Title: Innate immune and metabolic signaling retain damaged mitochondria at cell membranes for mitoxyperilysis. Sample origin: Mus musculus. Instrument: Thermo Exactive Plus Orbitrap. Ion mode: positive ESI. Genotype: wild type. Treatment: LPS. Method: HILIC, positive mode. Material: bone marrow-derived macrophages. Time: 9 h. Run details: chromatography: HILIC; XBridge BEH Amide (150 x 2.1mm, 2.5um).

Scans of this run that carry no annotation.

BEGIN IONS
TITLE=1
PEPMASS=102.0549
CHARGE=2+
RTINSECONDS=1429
56.0498 100
84.0444 33
102.0550 25
58.0735 18
60.0446 16
60.0810 15
57.0702 14
74.0601 10
85.0648 5
74.0964 4
74.0238 4
84.0808 3
END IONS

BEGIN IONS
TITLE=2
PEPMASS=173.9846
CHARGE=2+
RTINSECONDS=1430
150.9689 100
132.9583 78
131.9743 67
111.9844 42
155.9742 41
149.9849 38
173.9848 34
129.9949 18
70.9579 12
90.9477 12
72.9371 6
191.9954 5
88.9684 5
129.1023 5
132.0808 4
END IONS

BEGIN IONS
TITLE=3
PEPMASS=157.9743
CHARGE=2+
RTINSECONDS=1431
116.9719 100
152.9692 39
98.9753 14
134.9586 10
131.9954 10
57.9351 7
93.9559 7
134.9965 5
170.9798 5
175.9852 5
75.9453 4
END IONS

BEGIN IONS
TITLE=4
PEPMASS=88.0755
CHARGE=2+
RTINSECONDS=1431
88.0757 100
70.0652 38
72.9981 4
60.0446 3
71.0686 2
71.0492 2
END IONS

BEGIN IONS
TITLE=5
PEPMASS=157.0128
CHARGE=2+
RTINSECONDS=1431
111.0077 100
140.1434 56
139.0026 53
113.1073 48
58.0654 33
68.9972 29
97.0647 27
69.0699 24
111.0745 23
111.0804 22
98.9841 19
97.1012 19
133.9587 19
150.9689 18
55.0545 18
132.9583 16
83.0854 16
139.0753 15
70.0652 14
93.0698 12
62.9819 11
110.0711 5
151.9719 5
133.9745 5
110.9843 5
71.9583 5
151.9855 5
100.0757 4
END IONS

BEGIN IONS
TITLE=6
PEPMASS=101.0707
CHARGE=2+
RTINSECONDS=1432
57.0701 100
55.0545 29
59.0606 27
101.0709 7
53.0025 6
59.0494 6
60.0446 5
56.0498 4
END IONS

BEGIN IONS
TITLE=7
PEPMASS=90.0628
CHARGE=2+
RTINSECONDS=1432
72.0807 100
90.0630 60
72.0444 40
55.0546 20
57.9350 14
68.8713 10
76.0908 9
70.4010 9
101.9145 9
64.0273 9
92.6020 9
51.7488 8
69.9584 8
50.0807 8
76.9380 8
50.7343 7
END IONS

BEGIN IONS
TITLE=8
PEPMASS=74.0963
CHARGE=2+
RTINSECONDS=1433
74.0964 100
57.0338 5
56.0498 5
END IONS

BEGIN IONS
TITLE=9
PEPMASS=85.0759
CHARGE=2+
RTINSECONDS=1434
85.0760 100
68.0496 25
58.0654 18
67.0544 14
91.6217 8
57.0701 6
57.0531 3
57.0338 2
66.6850 1
55.0546 1
53.1234 1
67.7370 1
60.4018 1
50.5943 1
67.8088 1
END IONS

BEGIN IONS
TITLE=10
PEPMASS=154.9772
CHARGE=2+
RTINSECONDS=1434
149.9719 100
131.9614 85
67.0543 20
109.1012 11
69.9610 9
81.0699 6
167.9824 6
109.0649 5
55.0545 4
172.9879 4
154.9771 3
END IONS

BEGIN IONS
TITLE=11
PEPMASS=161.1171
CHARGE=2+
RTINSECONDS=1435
87.0441 100
133.0648 66
72.0808 47
119.9673 43
119.0191 37
118.9674 27
119.0857 21
57.0702 20
105.0700 20
119.9710 19
155.9652 19
133.1013 10
84.0809 8
144.1021 8
59.0493 8
137.0296 6
55.0545 6
154.9644 5
112.0364 4
151.8393 4
143.0864 4
100.9107 4
139.6589 4
155.9593 4
56.8228 4
68.4998 4
111.0242 4
59.6155 4
END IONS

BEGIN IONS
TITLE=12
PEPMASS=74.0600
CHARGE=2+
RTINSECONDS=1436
74.0601 100
56.0498 22
57.0338 17
END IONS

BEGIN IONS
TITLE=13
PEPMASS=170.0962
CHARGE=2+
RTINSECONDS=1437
170.0965 100
92.0495 9
93.0573 7
124.0871 5
111.0916 5
163.9772 1
145.9665 1
109.0760 1
91.6214 1
70.0651 1
END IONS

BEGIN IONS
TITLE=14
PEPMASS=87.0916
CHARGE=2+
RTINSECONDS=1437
87.0917 100
70.0652 72
59.0606 5
59.0494 4
END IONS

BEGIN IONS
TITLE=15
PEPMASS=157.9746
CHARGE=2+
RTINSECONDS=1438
116.9719 100
152.9693 39
98.9753 15
131.9954 9
134.9587 8
93.9559 7
57.9351 7
134.9965 7
170.9798 6
175.9853 4
75.9453 4
98.9611 3
END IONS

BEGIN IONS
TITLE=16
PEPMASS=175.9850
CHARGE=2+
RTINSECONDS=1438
116.9719 100
133.9747 73
175.9852 48
152.9692 46
151.9852 39
131.9954 29
157.9747 17
134.9586 15
98.9753 13
60.0559 11
117.0738 9
71.0685 9
193.9958 8
70.0652 8
170.9798 6
134.9824 5
93.9559 5
98.9612 5
57.9350 5
134.9962 4
116.0705 4
131.1009 4
158.0269 4
130.0322 4
159.0956 4
END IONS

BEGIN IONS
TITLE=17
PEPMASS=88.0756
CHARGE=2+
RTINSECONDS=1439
88.0757 100
70.0652 35
60.0446 4
72.9980 3
71.0492 2
71.0685 2
END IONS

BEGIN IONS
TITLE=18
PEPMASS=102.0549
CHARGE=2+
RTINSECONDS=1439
56.0498 100
84.0444 34
102.0550 24
60.0446 19
58.0735 15
60.0810 15
57.0702 14
74.0600 10
74.0964 4
85.0284 4
85.0648 4
58.0654 3
END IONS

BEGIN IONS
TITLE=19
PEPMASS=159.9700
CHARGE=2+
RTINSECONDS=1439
118.9674 100
154.9646 35
136.9541 10
133.9908 10
59.9305 7
95.9513 7
177.9807 5
77.9408 4
100.9566 4
172.9751 4
END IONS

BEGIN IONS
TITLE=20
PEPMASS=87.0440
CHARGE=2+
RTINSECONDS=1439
70.0652 100
87.0441 46
59.0494 8
59.0606 6
69.0336 3
END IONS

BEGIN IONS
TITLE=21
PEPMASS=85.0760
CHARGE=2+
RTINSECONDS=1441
85.0760 100
68.0496 28
58.0654 15
67.0543 15
57.0701 3
56.0497 3
53.0025 2
57.0337 2
56.9753 2
96.9914 2
57.0531 1
58.3823 1
60.1752 1
75.8437 1
70.0345 1
68.3036 1
53.9300 1
END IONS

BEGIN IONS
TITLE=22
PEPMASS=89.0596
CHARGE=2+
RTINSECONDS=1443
89.0597 100
72.0444 20
72.0808 7
58.0290 5
55.0545 3
75.2781 3
69.9055 3
67.6593 3
68.5267 3
73.6488 3
53.2593 3
59.4917 2
53.3398 2
END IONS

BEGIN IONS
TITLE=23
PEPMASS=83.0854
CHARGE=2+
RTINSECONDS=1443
55.0546 100
83.0855 8
56.0498 7
53.0389 4
END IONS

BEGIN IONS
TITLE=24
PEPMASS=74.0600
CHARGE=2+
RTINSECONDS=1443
74.0601 100
57.0338 19
56.0498 18
END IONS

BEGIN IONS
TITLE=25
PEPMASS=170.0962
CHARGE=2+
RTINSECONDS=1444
170.0965 100
92.0495 8
93.0573 8
124.0872 5
111.0918 5
163.9772 1
145.9667 1
END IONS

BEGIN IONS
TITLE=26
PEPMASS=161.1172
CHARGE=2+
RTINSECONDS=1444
87.0441 100
133.0648 76
72.0808 56
119.0190 41
119.9674 30
105.0700 24
118.9674 19
133.1012 17
119.0856 16
144.1021 10
84.0807 9
137.0297 9
57.0702 9
60.0447 8
119.9713 7
155.9645 7
59.0494 6
101.0084 6
59.0607 5
91.0542 5
150.5123 4
117.0697 4
128.2532 4
136.1834 4
121.8047 4
114.9110 4
55.0546 4
103.2991 4
END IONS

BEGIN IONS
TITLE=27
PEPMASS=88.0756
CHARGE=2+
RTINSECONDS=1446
88.0757 100
70.0652 36
72.9981 4
60.0446 3
71.0492 3
71.0685 2
END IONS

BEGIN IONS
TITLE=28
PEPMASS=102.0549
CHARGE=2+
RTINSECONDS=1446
56.0498 100
84.0444 34
102.0550 26
60.0447 18
58.0735 14
57.0702 14
60.0810 11
74.0601 9
58.0654 4
END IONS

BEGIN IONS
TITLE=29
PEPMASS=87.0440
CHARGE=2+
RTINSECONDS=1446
70.0652 100
87.0441 45
59.0494 8
59.0607 6
END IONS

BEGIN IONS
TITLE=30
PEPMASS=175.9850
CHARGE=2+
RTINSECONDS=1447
116.9720 100
133.9747 72
175.9853 44
152.9693 42
151.9853 37
131.9955 29
157.9748 13
134.9587 13
98.9754 12
60.0559 10
71.0686 9
117.0740 7
193.9961 7
70.0652 6
134.9823 6
170.9798 6
134.9965 6
116.0706 5
93.9559 4
57.9350 4
75.9454 4
130.0321 3
END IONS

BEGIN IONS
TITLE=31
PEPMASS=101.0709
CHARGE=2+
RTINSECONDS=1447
57.0702 100
55.0546 29
59.0606 24
59.0494 7
53.0026 6
101.0710 6
60.0446 5
56.0498 4
END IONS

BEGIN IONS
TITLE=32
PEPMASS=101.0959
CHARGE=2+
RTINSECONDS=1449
57.0702 100
55.0546 28
59.0606 23
53.0026 6
59.0494 5
60.0446 4
56.0498 4
END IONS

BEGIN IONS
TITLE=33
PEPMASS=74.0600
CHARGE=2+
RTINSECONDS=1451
74.0600 100
56.0498 17
57.0338 17
END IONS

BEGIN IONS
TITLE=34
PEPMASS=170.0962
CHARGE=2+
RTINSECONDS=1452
170.0965 100
92.0495 8
93.0573 8
111.0918 5
124.0871 4
70.0652 1
163.9771 1
109.0760 1
END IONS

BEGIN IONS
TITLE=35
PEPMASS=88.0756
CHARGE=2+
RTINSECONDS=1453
88.0757 100
70.0652 36
72.9981 3
60.0446 2
71.0492 2
71.0685 2
53.0389 1
END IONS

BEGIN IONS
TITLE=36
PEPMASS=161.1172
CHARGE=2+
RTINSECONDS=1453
87.0441 100
133.0650 53
119.0190 42
72.0808 38
105.0699 26
119.0856 23
119.9677 21
133.1012 17
137.0297 16
57.0702 14
119.9713 14
144.1019 13
118.9675 8
155.9652 7
60.0447 5
101.0083 5
154.9646 5
59.0494 4
84.0807 4
117.0699 4
85.4654 4
79.0541 4
59.0605 4
101.0709 4
97.4495 3
140.8043 3
88.0216 3
121.0812 3
END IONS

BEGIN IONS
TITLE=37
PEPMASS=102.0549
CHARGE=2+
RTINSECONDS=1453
56.0498 100
84.0444 32
102.0550 23
60.0446 18
58.0735 15
57.0702 12
60.0810 11
74.0601 9
85.0284 3
85.0648 3
END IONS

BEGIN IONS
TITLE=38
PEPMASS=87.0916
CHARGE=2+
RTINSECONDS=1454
87.0917 100
70.0652 69
59.0494 5
59.0607 4
69.0336 2
END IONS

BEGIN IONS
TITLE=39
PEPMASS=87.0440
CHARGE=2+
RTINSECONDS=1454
70.0652 100
87.0441 55
59.0495 8
59.0607 7
69.0336 3
END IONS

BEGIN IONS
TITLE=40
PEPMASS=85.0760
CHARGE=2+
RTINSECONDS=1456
85.0760 100
68.0496 33
67.0544 18
58.0654 15
57.0702 8
57.0532 3
65.0387 3
91.6231 2
56.0497 2
57.0337 2
75.0268 2
70.3014 2
63.8121 2
62.8608 1
71.5940 1
58.5847 1
63.7882 1
53.0522 1
END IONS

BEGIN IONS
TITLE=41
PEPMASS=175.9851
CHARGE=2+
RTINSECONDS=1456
116.9719 100
133.9747 74
175.9853 50
152.9693 48
151.9852 41
131.9955 30
98.9754 15
157.9748 15
134.9588 13
116.9859 13
193.9959 8
117.0739 8
60.0559 8
71.0685 8
70.0652 8
134.9965 7
134.9824 7
57.9351 6
170.9797 4
93.9560 4
116.0706 4
75.9454 4
98.9614 4
158.0271 3
130.0323 3
END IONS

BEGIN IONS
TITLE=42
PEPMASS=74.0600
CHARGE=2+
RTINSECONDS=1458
74.0600 100
57.0338 21
56.0498 17
END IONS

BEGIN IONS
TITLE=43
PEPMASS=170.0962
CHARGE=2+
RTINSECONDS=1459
170.0965 100
93.0573 9
92.0495 9
111.0917 5
124.0871 4
163.9771 2
152.0706 1
70.0651 1
109.0762 1
153.0693 1
END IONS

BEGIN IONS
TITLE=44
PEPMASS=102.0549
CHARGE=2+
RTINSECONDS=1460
56.0498 100
84.0444 35
102.0549 25
60.0446 17
60.0810 12
58.0735 12
57.0702 12
74.0600 7
85.0284 4
58.0654 3
END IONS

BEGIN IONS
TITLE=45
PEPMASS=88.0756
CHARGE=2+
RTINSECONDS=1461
88.0757 100
70.0652 34
60.0446 3
71.0491 3
72.9981 3
71.0686 2
56.0498 1
53.0389 1
END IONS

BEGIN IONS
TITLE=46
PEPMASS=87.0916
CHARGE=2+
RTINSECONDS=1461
87.0917 100
70.0652 66
59.0494 5
59.0606 5
69.0335 2
53.0389 2
END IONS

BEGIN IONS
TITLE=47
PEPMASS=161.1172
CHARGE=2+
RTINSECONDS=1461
87.0441 100
133.0648 70
119.0190 52
119.9676 41
105.0699 37
72.0808 31
133.1012 27
119.0855 22
57.0702 19
144.1020 11
118.9674 9
59.0494 9
55.0545 7
84.0808 6
101.0708 6
154.9648 6
79.0542 5
91.0544 5
131.2324 5
148.4284 5
155.9652 5
81.0698 5
115.3434 5
154.8412 5
155.7101 5
165.4379 4
156.8303 4
127.8891 4
END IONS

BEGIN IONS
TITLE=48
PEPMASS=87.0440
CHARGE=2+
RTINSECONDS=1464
70.0652 100
87.0441 56
59.0494 8
59.0606 8
69.0336 3
END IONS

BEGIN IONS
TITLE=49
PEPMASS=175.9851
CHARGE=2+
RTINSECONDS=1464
116.9719 100
133.9747 89
175.9853 49
152.9693 46
151.9852 35
131.9955 34
98.9753 16
157.9747 14
134.9586 13
134.9825 10
193.9962 9
60.0559 8
71.0685 8
134.9967 8
170.9798 7
117.0740 6
70.0651 6
57.9350 6
93.9559 5
75.9453 4
98.9613 4
116.0706 3
END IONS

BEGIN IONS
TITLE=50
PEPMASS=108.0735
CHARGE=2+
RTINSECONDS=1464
90.0631 100
81.0447 99
80.0494 25
63.4650 13
125.2042 13
98.1324 12
72.6249 12
53.5464 12
61.9096 12
68.3892 11
59.4730 11
71.6007 10
55.7648 10
END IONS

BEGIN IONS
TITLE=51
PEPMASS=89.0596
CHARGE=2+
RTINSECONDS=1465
89.0597 100
72.0444 15
72.0808 7
58.0290 6
95.8813 3
108.1145 3
71.0684 3
79.5950 3
96.0689 3
54.7169 3
99.1584 3
83.9975 3
97.3511 3
END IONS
